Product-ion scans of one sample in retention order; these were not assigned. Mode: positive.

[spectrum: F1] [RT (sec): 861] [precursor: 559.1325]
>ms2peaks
54.0127 ... 3
191.1977 ... 3
287.0830 ... 3
302.9914 ... 3
559.1334 ... 100

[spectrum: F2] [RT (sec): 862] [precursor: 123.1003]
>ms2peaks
83.0611 ... 3
123.1003 ... 100

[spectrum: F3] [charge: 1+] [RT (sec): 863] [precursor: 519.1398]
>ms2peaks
73.0478 ... 38
91.0581 ... 65
114.0741 ... 17
149.0454 ... 16
167.0558 ... 43
177.8323 ... 4
225.0436 ... 13
233.1363 ... 5
239.0959 ... 7
242.9134 ... 5
266.9996 ... 21
281.0527 ... 16
283.0311 ... 18
283.0946 ... 5
299.0622 ... 100
318.0211 ... 6
344.9792 ... 12
359.8976 ... 5
416.2373 ... 6
503.1097 ... 42
519.1366 ... 27

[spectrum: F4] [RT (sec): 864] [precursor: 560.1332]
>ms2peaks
85.0378 ... 3
117.1160 ... 2
363.8983 ... 3
551.3932 ... 3
560.1339 ... 100

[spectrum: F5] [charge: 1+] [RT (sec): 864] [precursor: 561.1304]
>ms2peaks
84.9381 ... 6
116.0484 ... 6
119.0754 ... 6
172.9405 ... 5
416.2758 ... 6
561.1318 ... 100

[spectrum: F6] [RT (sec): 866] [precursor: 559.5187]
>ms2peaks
50.0810 ... 2
51.9475 ... 2
68.9572 ... 2
96.0755 ... 2
174.2073 ... 2
191.1500 ... 3
215.8458 ... 2
270.7012 ... 2
533.1429 ... 3
534.7009 ... 2
559.5187 ... 100

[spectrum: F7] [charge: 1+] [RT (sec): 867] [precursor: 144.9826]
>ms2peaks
62.9301 ... 74
98.0719 ... 3
103.9563 ... 18
121.9668 ... 100
144.9826 ... 27

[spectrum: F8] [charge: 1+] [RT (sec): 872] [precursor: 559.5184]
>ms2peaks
159.1076 ... 2
372.9254 ... 2
559.5175 ... 100

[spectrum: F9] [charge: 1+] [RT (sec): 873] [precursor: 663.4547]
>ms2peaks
51.0390 ... 2
53.0032 ... 3
57.0709 ... 100
91.0554 ... 3
111.1432 ... 2
144.1606 ... 2
147.1177 ... 5
251.0472 ... 9
327.0788 ... 68
375.7071 ... 2
383.1425 ... 22
439.2041 ... 46
495.2667 ... 63
514.5141 ... 3
551.3291 ... 4
607.3919 ... 4
663.4536 ... 66

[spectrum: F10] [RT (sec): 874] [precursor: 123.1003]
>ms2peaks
82.0534 ... 14
83.0567 ... 1
83.0610 ... 3
118.9045 ... 1
123.1004 ... 100

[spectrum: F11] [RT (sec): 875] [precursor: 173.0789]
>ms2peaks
58.0661 ... 13
86.0972 ... 13
90.9774 ... 10
100.0630 ... 5
102.0555 ... 9
117.9702 ... 5
132.0812 ... 14
145.0977 ... 13
148.9264 ... 5
173.0789 ... 100

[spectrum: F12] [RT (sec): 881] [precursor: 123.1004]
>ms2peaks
82.0533 ... 2
82.0661 ... 1
83.0615 ... 3
123.1004 ... 100

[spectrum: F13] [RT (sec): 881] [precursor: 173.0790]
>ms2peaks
56.0503 ... 9
58.0661 ... 13
86.0973 ... 21
90.9775 ... 13
100.1125 ... 8
102.0551 ... 6
118.0658 ... 7
132.0813 ... 13
145.0979 ... 12
173.0790 ... 100

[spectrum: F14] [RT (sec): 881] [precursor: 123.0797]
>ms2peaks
82.0657 ... 61
83.0611 ... 100
95.1304 ... 50
101.8913 ... 49

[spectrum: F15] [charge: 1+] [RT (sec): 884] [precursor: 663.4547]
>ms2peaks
57.0709 ... 100
91.0551 ... 4
147.1175 ... 6
251.0472 ... 11
327.0787 ... 81
383.1423 ... 27
439.2043 ... 49
495.2675 ... 64
551.3322 ... 3
607.3895 ... 8
663.4551 ... 77

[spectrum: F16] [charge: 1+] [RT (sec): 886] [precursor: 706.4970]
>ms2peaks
57.0709 ... 100
72.9145 ... 5
74.9495 ... 5
94.8872 ... 5
142.9207 ... 6
217.1901 ... 5
223.9879 ... 6
327.0795 ... 69
383.1402 ... 31
439.2047 ... 32
478.9008 ... 6
495.2669 ... 91
551.3278 ... 13
663.4548 ... 64
706.4973 ... 28

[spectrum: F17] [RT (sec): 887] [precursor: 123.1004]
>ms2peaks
80.0583 ... 1
82.0533 ... 1
82.0661 ... 1
83.0613 ... 2
108.0691 ... 1
123.1005 ... 100

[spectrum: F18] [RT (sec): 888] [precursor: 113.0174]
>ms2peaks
58.0661 ... 100
83.0612 ... 75
84.0899 ... 53

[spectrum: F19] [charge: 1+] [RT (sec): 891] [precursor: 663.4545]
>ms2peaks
57.0709 ... 97
91.0552 ... 6
105.0707 ... 3
147.1178 ... 6
180.1426 ... 3
251.0480 ... 6
327.0791 ... 62
383.1418 ... 30
429.9673 ... 4
439.2043 ... 59
466.1185 ... 3
495.2675 ... 82
607.3989 ... 8
663.4554 ... 100

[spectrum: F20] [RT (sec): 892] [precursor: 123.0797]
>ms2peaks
60.9162 ... 25
82.0660 ... 53
83.0613 ... 100

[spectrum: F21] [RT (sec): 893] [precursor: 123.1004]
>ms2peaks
80.0584 ... 1
82.0664 ... 1
83.0612 ... 2
123.1005 ... 100

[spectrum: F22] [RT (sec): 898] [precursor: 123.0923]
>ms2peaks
80.0583 ... 4
82.0535 ... 15
83.0613 ... 10
108.0767 ... 2
123.0925 ... 100

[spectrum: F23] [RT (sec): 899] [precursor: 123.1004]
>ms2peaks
66.9243 ... 1
80.0586 ... 1
82.0534 ... 11
83.0614 ... 2
101.9138 ... 1
123.1007 ... 100

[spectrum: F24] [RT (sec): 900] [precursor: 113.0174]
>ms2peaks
58.0662 ... 100
68.0501 ... 54
83.0612 ... 96

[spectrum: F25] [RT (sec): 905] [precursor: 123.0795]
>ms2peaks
80.0581 ... 29
82.0533 ... 65
82.0659 ... 56
83.0612 ... 100

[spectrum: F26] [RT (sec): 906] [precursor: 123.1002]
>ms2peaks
68.9308 ... 1
80.0584 ... 1
82.0533 ... 2
82.0738 ... 1
83.0612 ... 2
123.1003 ... 100

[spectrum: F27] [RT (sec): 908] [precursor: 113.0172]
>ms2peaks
54.0348 ... 25
57.0341 ... 3
58.0660 ... 8
83.0612 ... 100

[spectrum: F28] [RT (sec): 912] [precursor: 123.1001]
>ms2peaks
80.0585 ... 1
82.0533 ... 12
82.0742 ... 1
83.0612 ... 2
108.0767 ... 1
123.1004 ... 100

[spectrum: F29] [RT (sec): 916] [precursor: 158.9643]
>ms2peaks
58.0660 ... 4
72.0451 ... 5
72.0815 ... 6
82.1137 ... 3
90.9773 ... 100
102.0921 ... 3

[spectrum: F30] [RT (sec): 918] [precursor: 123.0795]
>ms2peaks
80.0583 ... 23
82.0534 ... 100
82.0660 ... 23
83.0613 ... 51

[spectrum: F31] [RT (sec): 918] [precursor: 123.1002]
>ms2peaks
80.0583 ... 1
82.0533 ... 1
82.0659 ... 1
83.0611 ... 2
123.1002 ... 100

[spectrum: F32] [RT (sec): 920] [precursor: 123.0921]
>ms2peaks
82.0533 ... 6
82.0654 ... 3
83.0611 ... 9
114.1222 ... 2
123.0921 ... 100

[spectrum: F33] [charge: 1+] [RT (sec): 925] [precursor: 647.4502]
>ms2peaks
76.0308 ... 5
142.9390 ... 12
164.9209 ... 47
232.9079 ... 15
249.1101 ... 28
547.6345 ... 5
647.4453 ... 100

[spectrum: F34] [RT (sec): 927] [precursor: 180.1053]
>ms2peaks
57.9357 ... 6
60.0817 ... 40
61.8907 ... 2
96.9958 ... 39
98.9615 ... 2
115.0062 ... 2
116.9722 ... 12
120.0113 ... 6
130.8898 ... 2
139.9880 ... 8
180.1052 ... 100

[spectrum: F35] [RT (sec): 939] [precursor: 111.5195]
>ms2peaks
55.0551 ... 53
57.9356 ... 100
59.0474 ... 33
88.0053 ... 75
100.0117 ... 74

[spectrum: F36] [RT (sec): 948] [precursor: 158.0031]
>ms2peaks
55.9353 ... 53
72.9380 ... 8
76.9338 ... 2
78.9978 ... 18
88.9694 ... 2
89.9407 ... 2
90.9483 ... 5
97.0083 ... 65
106.9925 ... 49
107.9509 ... 2
112.1126 ... 4
117.9599 ... 5
120.0240 ... 6
125.0029 ... 100
125.9616 ... 3
128.9511 ... 13
130.0082 ... 8
135.9457 ... 6
141.0181 ... 2
146.9613 ... 7
148.0187 ... 12
153.9563 ... 4
158.0035 ... 3

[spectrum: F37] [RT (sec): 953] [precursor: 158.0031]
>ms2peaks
55.9353 ... 66
56.0504 ... 2
71.9301 ... 3
72.9379 ... 10
74.9383 ... 3
76.9338 ... 4
78.9977 ... 19
88.9691 ... 5
89.9408 ... 2
90.9487 ... 6
97.0082 ... 67
106.9925 ... 54
107.9512 ... 5
112.1128 ... 3
117.9601 ... 5
120.0243 ... 6
125.0028 ... 100
125.9616 ... 4
128.9511 ... 17
130.0085 ... 6
135.9458 ... 10
146.9613 ... 11
148.0184 ... 10
153.9562 ... 6
158.0035 ... 6

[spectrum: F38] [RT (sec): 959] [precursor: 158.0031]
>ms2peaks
55.9353 ... 86
71.9301 ... 4
72.9380 ... 14
74.9383 ... 3
76.9338 ... 3
78.9979 ... 19
88.9692 ... 5
90.9483 ... 9
97.0083 ... 64
106.9925 ... 49
107.9511 ... 5
112.1123 ... 3
113.9641 ... 2
115.9645 ... 2
117.9600 ... 5
120.0241 ... 4
125.0029 ... 100
125.9614 ... 6
128.9511 ... 23
130.0085 ... 6
135.9457 ... 12
141.0184 ... 3
146.9613 ... 12
148.0189 ... 6
153.9567 ... 6
158.0032 ... 2

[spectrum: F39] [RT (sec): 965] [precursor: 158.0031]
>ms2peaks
55.9353 ... 94
70.9588 ... 3
71.9300 ... 4
72.9380 ... 17
76.9338 ... 3
78.9979 ... 18
88.9692 ... 7
89.9405 ... 3
90.9484 ... 10
97.0083 ... 63
106.9925 ... 45
107.9509 ... 5
117.9599 ... 5
125.0029 ... 100
125.9613 ... 6
128.9511 ... 22
130.0086 ... 3
135.9457 ... 14
141.0183 ... 2
146.9615 ... 13
148.0189 ... 4
153.9560 ... 6
158.0034 ... 3

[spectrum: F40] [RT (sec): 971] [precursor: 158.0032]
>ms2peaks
55.9353 ... 88
70.9585 ... 3
71.9300 ... 4
72.9380 ... 14
76.9340 ... 2
78.9978 ... 18
88.9689 ... 6
89.9407 ... 3
90.9484 ... 10
97.0082 ... 63
106.9925 ... 49
107.9511 ... 6
111.9689 ... 3
113.9640 ... 2
115.9642 ... 2
117.9600 ... 3
125.0029 ... 100
125.9616 ... 7
128.9511 ... 24
130.0085 ... 3
135.9455 ... 13
146.9614 ... 16
148.0187 ... 4
153.9563 ... 10

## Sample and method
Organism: Mus musculus domesticus
Acquired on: Q Exactive
Study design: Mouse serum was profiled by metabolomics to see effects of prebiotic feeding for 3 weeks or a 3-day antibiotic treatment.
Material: serum
Title: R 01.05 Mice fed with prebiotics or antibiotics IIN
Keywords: Mice serum, antibiotics, prebiotics
Repository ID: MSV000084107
